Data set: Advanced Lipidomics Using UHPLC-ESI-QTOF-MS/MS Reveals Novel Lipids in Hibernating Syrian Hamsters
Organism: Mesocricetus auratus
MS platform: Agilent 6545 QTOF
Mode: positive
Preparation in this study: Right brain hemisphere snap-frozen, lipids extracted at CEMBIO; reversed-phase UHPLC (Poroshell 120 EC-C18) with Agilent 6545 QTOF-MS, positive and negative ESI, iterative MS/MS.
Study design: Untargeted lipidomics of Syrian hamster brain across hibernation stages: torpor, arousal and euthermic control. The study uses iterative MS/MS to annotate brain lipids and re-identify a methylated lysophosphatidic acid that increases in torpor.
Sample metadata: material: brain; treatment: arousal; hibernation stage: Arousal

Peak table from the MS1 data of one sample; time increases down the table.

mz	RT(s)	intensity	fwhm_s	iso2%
947.874	960	2.7e3	12	-
444.309	960	6.7e2	137	-
901.761	961	3.4e3	9	27
885.787	961	2.9e3	9	26
465.388	961	7.2e2	12	-
800.974	961	6.9e2	296	-
306.306	961	6.1e2	25	-
402.233	961	5.2e2	27	-
824.516	961	5.0e2	16	-
382.991	961	4.7e2	41	-
171.156	962	2.0e3	388	-
480.989	962	1.5e3	321	-
228.196	962	6.2e2	8	-
908.858	963	5.6e2	16	-
620.954	964	4.6e2	6	-
138.091	965	6.2e2	25	-
251.186	965	5.4e2	7	-
157.974	965	5.3e2	32	-
165.138	966	6.5e2	53	-
187.031	967	5.8e2	20	-
446.259	967	5.1e2	11	-
166.123	967	5.0e2	23	-
142.140	968	1.1e3	9	-
221.117	968	7.0e2	91	-
571.428	968	4.8e2	12	-
453.344	968	4.8e2	9	-
184.133	968	4.6e2	8	-
108.081	969	5.8e2	10	-
227.216	969	5.6e2	20	-
553.530	969	5.2e2	32	-
210.196	970	8.9e2	232	-
123.092	970	6.6e2	61	-
990.983	970	5.5e2	6	-
737.542	970	5.4e2	88	-
399.237	970	4.8e2	8	-
334.223	970	4.6e2	16	-
399.023	971	9.9e2	339	-
323.163	971	9.1e2	338	-
522.953	971	6.1e2	133	-
484.384	971	5.3e2	51	-
697.651	971	4.6e2	6	-
128.126	972	1.1e3	4	-
117.147	972	8.2e2	62	-
172.133	972	5.1e2	8	-
311.007	973	1.1e3	283	-
465.387	973	8.8e2	9	-
349.020	973	5.0e2	22	-
179.035	973	4.6e2	6	-
150.126	974	6.9e2	13	-
400.377	974	6.2e2	13	-
367.033	975	7.3e2	319	-
866.983	975	5.7e2	37	-
790.586	975	5.0e2	18	-
382.403	975	4.6e2	6	-
110.084	976	8.9e2	26	-
787.018	976	7.1e2	217	-
118.123	977	1.3e3	295	-
313.024	977	9.7e2	334	-
271.001	977	6.7e2	5	-
144.102	977	5.3e2	19	-
457.288	978	6.0e2	45	-
416.373	978	6.0e2	54	-
506.959	978	5.8e2	9	-
838.769	978	4.6e2	10	-
935.875	979	1.8e3	23	36
894.844	979	7.2e2	32	-
309.228	979	7.2e2	247	-
184.133	979	4.8e2	8	-
330.953	979	4.7e2	9	-
296.295	980	8.3e2	155	-
177.014	980	6.2e2	207	-
224.212	980	5.0e2	24	-
339.038	980	4.9e2	29	-
680.480	980	4.9e2	20	-
617.004	980	4.8e2	33	-
456.285	981	1.2e3	349	-
230.248	981	1.2e3	366	-
344.299	981	4.5e2	11	-
267.017	982	1.3e3	271	-
122.096	982	7.3e2	42	-
214.982	982	7.0e2	38	-
136.112	982	6.1e2	7	-
320.294	982	5.7e2	34	-
439.148	982	5.7e2	9	-
726.996	982	4.8e2	22	-
509.414	982	4.7e2	8	-
399.236	983	5.6e2	9	-
251.184	983	5.2e2	15	-
311.182	983	5.1e2	8	-
101.107	984	2.3e3	386	-
961.891	984	7.1e2	25	-
553.370	984	5.0e2	27	-
284.179	984	5.0e2	54	-
187.031	985	5.6e2	14	-
270.315	985	5.2e2	12	-
186.222	985	5.0e2	11	-
591.023	986	1.1e3	188	-
151.122	986	6.5e2	70	-
944.910	986	5.3e2	39	-
269.999	987	8.8e2	233	-
101.060	987	5.9e2	60	-
270.997	987	5.3e2	16	-
361.365	987	5.3e2	39	-
676.984	988	8.4e2	317	-
523.431	988	6.6e2	31	-
166.123	988	5.7e2	15	-
343.131	988	4.9e2	22	-
126.128	989	2.3e3	375	-
179.118	989	5.8e2	12	-
446.259	989	5.2e2	8	-
895.850	989	5.0e2	19	-
226.993	990	9.0e2	15	-
240.153	990	5.6e2	9	-
571.429	990	4.8e2	29	-
136.112	991	5.6e2	45	-
383.028	992	5.2e2	11	-
469.318	992	5.0e2	24	-
466.372	992	4.9e2	9	-
112.112	993	3.4e3	372	-
112.095	993	1.9e3	403	-
267.053	993	5.4e2	31	-
183.186	993	5.2e2	17	-
430.292	993	4.8e2	46	-
154.141	994	9.6e2	197	-
503.007	994	8.5e2	297	-
386.381	994	8.1e2	336	-
338.256	994	6.9e2	29	-
379.281	994	5.4e2	59	-
988.913	994	5.0e2	22	-
382.991	994	4.9e2	16	-
181.170	994	4.9e2	24	-
286.961	994	4.7e2	26	-
790.588	994	4.6e2	6	-
128.125	995	1.3e3	21	-
185.168	995	9.6e2	249	-
116.107	995	7.4e2	29	-
393.298	995	6.1e2	32	-
457.289	995	5.7e2	22	-
277.147	995	5.0e2	10	-
565.361	995	4.7e2	15	-
464.994	996	1.9e3	336	-
100.112	996	1.4e3	366	-
244.955	996	1.1e3	351	-
137.107	996	5.7e2	8	-
436.384	996	5.4e2	47	-
179.035	996	5.2e2	10	-
882.977	997	7.5e2	308	-
521.336	997	6.2e2	35	-
566.428	997	5.2e2	9	-
280.996	997	4.8e2	34	-
588.985	998	1.0e3	175	-
440.949	998	5.6e2	7	-
251.186	998	5.6e2	18	-
604.978	998	4.7e2	10	-
565.966	999	5.8e2	81	-
184.133	999	5.6e2	10	-
439.146	999	4.6e2	14	-
466.368	1000	6.6e2	78	-
624.619	1000	5.4e2	5	-
442.338	1000	4.6e2	7	-
355.368	1001	9.2e2	348	-
759.652	1001	6.5e2	85	-
246.951	1001	6.0e2	6	-
165.138	1001	5.8e2	49	-
392.354	1001	5.8e2	15	-
453.344	1001	4.7e2	23	-
229.002	1002	6.9e2	12	-
192.138	1002	6.8e2	43	-
760.578	1002	5.6e2	76	-
696.437	1002	5.5e2	33	-
270.315	1002	5.3e2	8	-
320.293	1002	5.0e2	11	-
271.002	1002	4.7e2	16	-
243.978	1003	1.1e3	206	-
298.346	1003	8.5e2	218	-
549.972	1003	6.3e2	16	-
506.959	1003	5.4e2	23	-
178.134	1004	1.0e3	358	-
361.223	1004	6.5e2	23	-
110.084	1005	9.9e2	74	-
214.012	1005	6.3e2	65	-
122.097	1005	5.4e2	26	-
382.404	1006	5.5e2	7	-
372.346	1006	4.8e2	11	-
297.202	1006	4.7e2	23	-
144.102	1006	4.7e2	13	-
424.955	1006	4.6e2	19	-
380.964	1007	5.5e2	7	-
170.998	1007	4.8e2	16	-
158.154	1008	8.8e2	197	-
108.081	1008	7.0e2	57	-
444.308	1008	5.2e2	15	-
596.588	1008	5.1e2	7	-
533.976	1008	5.0e2	10	-
790.587	1009	6.3e2	75	-
586.462	1009	6.0e2	62	-
187.031	1009	5.6e2	11	-
866.798	1009	5.4e2	22	-
632.998	1009	4.6e2	21	-
142.158	1010	6.6e2	110	-
680.479	1010	5.4e2	11	-
898.972	1010	5.3e2	13	-
392.354	1010	5.0e2	7	-
226.989	1011	1.4e3	16	-
339.001	1011	1.4e3	339	-
320.293	1011	5.9e2	9	-
810.972	1011	5.6e2	83	-
267.053	1011	5.5e2	17	-
624.618	1011	5.0e2	6	-
402.233	1011	4.9e2	43	-
347.315	1011	4.8e2	19	-
179.036	1011	4.8e2	6	-
550.628	1012	6.7e2	166	-
976.910	1012	6.4e2	24	-
553.529	1012	5.1e2	53	-
405.368	1013	1.1e3	350	-
300.988	1013	1.0e3	333	-
484.411	1013	6.4e2	51	-
617.008	1013	4.7e2	9	-
493.025	1014	8.8e2	333	-
413.266	1014	7.9e2	214	-
297.986	1014	7.2e2	153	-
333.299	1014	6.8e2	80	-
470.395	1014	6.5e2	7	-
1001.922	1014	6.3e2	25	-
393.297	1014	6.3e2	82	-
258.278	1014	5.5e2	14	-
604.958	1014	4.7e2	7	-
172.133	1014	4.7e2	21	-
241.040	1015	3.0e3	347	-
256.998	1015	1.8e3	345	-
469.319	1015	4.5e2	16	-
521.336	1016	5.7e2	58	-
168.149	1016	4.9e2	19	-
284.179	1016	4.8e2	13	-
929.793	1017	3.4e3	10	28
913.819	1017	3.3e3	9	25
613.476	1017	6.3e2	116	-
565.966	1017	4.6e2	12	-
152.107	1018	9.9e2	88	-
975.906	1018	8.2e2	26	-
716.551	1018	7.0e2	231	-
138.091	1018	6.8e2	36	-
549.971	1018	6.0e2	69	-
157.975	1018	5.8e2	88	-
566.429	1018	5.5e2	13	-
726.998	1018	5.3e2	38	-
358.367	1018	4.9e2	13	-
824.518	1018	4.9e2	5	-
246.952	1018	4.8e2	7	-
585.445	1018	4.6e2	8	-
107.967	1019	1.1e3	127	-
531.407	1019	8.5e2	343	-
227.216	1019	6.2e2	59	-
122.055	1019	5.1e2	7	-
133.086	1020	7.7e2	248	-
184.133	1020	5.5e2	31	-
407.338	1020	5.2e2	10	-
829.004	1020	5.0e2	35	-
422.355	1020	4.8e2	9	-
452.359	1020	4.7e2	16	-
797.015	1021	5.4e2	23	-
446.260	1021	5.3e2	13	-
850.988	1021	5.1e2	41	-
437.350	1021	5.0e2	9	-
123.091	1021	4.7e2	12	-
389.259	1022	8.3e2	240	-
465.030	1022	8.2e2	324	-
337.179	1022	6.8e2	84	-
200.988	1022	4.7e2	11	-
327.381	1023	1.1e3	360	-
273.184	1023	5.5e2	29	-
270.315	1024	5.5e2	15	-
715.011	1024	5.4e2	29	-
444.310	1024	5.4e2	13	-
490.987	1024	4.9e2	7	-
119.089	1025	6.4e2	40	-
416.373	1025	6.1e2	35	-
372.346	1025	5.8e2	36	-
528.436	1025	4.9e2	38	-
648.985	1025	4.7e2	7	-
977.925	1025	4.5e2	9	-
356.333	1026	1.0e3	189	-
329.018	1026	7.7e2	272	-
370.432	1026	5.2e2	9	-
824.517	1026	4.6e2	36	-
361.223	1027	6.5e2	39	-
116.107	1027	5.6e2	20	-
319.283	1028	7.1e2	210	-
744.945	1028	5.0e2	17	-
673.529	1028	4.8e2	18	-
128.125	1029	1.3e3	14	-
198.993	1030	1.3e3	351	-
575.028	1030	8.4e2	327	-
258.278	1030	5.9e2	11	-
898.971	1030	5.7e2	30	-
506.958	1030	4.7e2	19	-
388.254	1031	3.0e3	458	-
449.034	1031	6.8e2	124	-
168.149	1031	5.4e2	9	-
380.965	1032	5.7e2	9	-
321.227	1032	5.4e2	20	-
298.962	1032	5.0e2	15	-
336.310	1033	6.8e2	63	-
523.430	1034	5.1e2	35	-
737.541	1034	4.9e2	19	-
571.429	1034	4.9e2	15	-
234.185	1035	1.2e3	351	-
660.990	1035	1.1e3	339	-
542.426	1035	5.8e2	12	-
538.948	1035	5.4e2	81	-
414.981	1035	5.0e2	53	-
159.037	1036	1.6e3	350	-
251.184	1037	5.8e2	32	-
617.007	1037	5.7e2	45	-
101.060	1037	5.4e2	12	-
697.652	1037	4.7e2	8	-
826.962	1037	4.5e2	12	-
922.877	1038	8.5e2	34	-
963.905	1039	2.0e3	26	32
419.275	1039	9.1e2	344	-
381.340	1039	7.0e2	169	-
181.170	1039	6.6e2	27	-
590.533	1039	4.9e2	7	-
116.107	1040	6.6e2	12	-
165.138	1040	5.3e2	23	-
439.147	1040	4.8e2	14	-
384.363	1040	4.6e2	5	-
866.982	1041	6.6e2	71	-
604.977	1041	4.9e2	8	-
823.749	1041	4.7e2	31	-
227.001	1042	1.0e3	15	-
273.185	1042	5.5e2	14	-
286.961	1042	5.3e2	17	-
224.212	1042	4.7e2	22	-
436.267	1042	4.7e2	10	-
128.126	1043	1.4e3	7	-
379.279	1043	6.2e2	10	-
109.101	1043	5.8e2	20	-
533.976	1043	5.3e2	11	-
990.927	1043	4.8e2	18	-
606.459	1043	4.7e2	21	-
689.020	1044	7.8e2	304	-
454.373	1044	6.6e2	53	-
279.159	1044	6.4e2	60	-
481.024	1044	6.3e2	139	-
192.138	1044	5.8e2	26	-
267.053	1044	5.6e2	30	-
528.411	1044	4.7e2	5	-
409.003	1045	7.2e2	203	-
119.089	1045	6.3e2	19	-
528.437	1045	5.9e2	10	-
144.102	1045	5.0e2	27	-
673.529	1045	4.9e2	13	-
721.007	1045	4.8e2	22	-
989.921	1046	7.2e2	34	-
229.002	1046	7.0e2	24	-
392.354	1046	5.1e2	28	-
794.976	1046	4.7e2	17	-
240.153	1047	6.8e2	89	-
358.367	1047	5.4e2	46	-
586.456	1047	5.1e2	7	-
866.799	1047	5.0e2	46	-
374.327	1048	6.9e2	260	-
538.398	1048	5.5e2	24	-
737.539	1048	5.4e2	8	-
565.966	1048	5.2e2	45	-
553.372	1048	4.8e2	27	-
226.989	1049	1.1e3	14	-
534.997	1049	6.2e2	31	-
477.030	1049	5.6e2	50	-
270.996	1049	5.0e2	28	-
1015.934	1049	4.8e2	13	-
565.361	1049	4.8e2	42	-
464.321	1049	4.6e2	8	-
136.112	1050	7.2e2	33	-
453.165	1050	5.7e2	40	-
402.233	1050	5.4e2	8	-
377.014	1051	9.2e2	336	-
393.004	1051	7.4e2	12	-
187.031	1051	6.5e2	28	-
123.092	1051	5.4e2	48	-
351.037	1051	5.1e2	14	-
138.091	1052	6.2e2	51	-
585.445	1052	5.6e2	21	-
150.127	1052	5.4e2	9	-
270.315	1052	5.3e2	8	-
396.960	1052	4.8e2	17	-
131.006	1054	2.2e3	346	-
251.185	1054	6.6e2	43	-
564.359	1055	1.5e3	391	-
519.002	1055	8.9e2	334	-
339.038	1055	5.6e2	73	-
126.111	1056	2.7e3	421	-
227.219	1056	6.5e2	14	-
184.133	1056	5.5e2	16	-
126.974	1056	4.7e2	7	-
343.131	1056	4.6e2	23	-
172.096	1057	6.9e2	176	-
200.988	1057	6.1e2	9	-
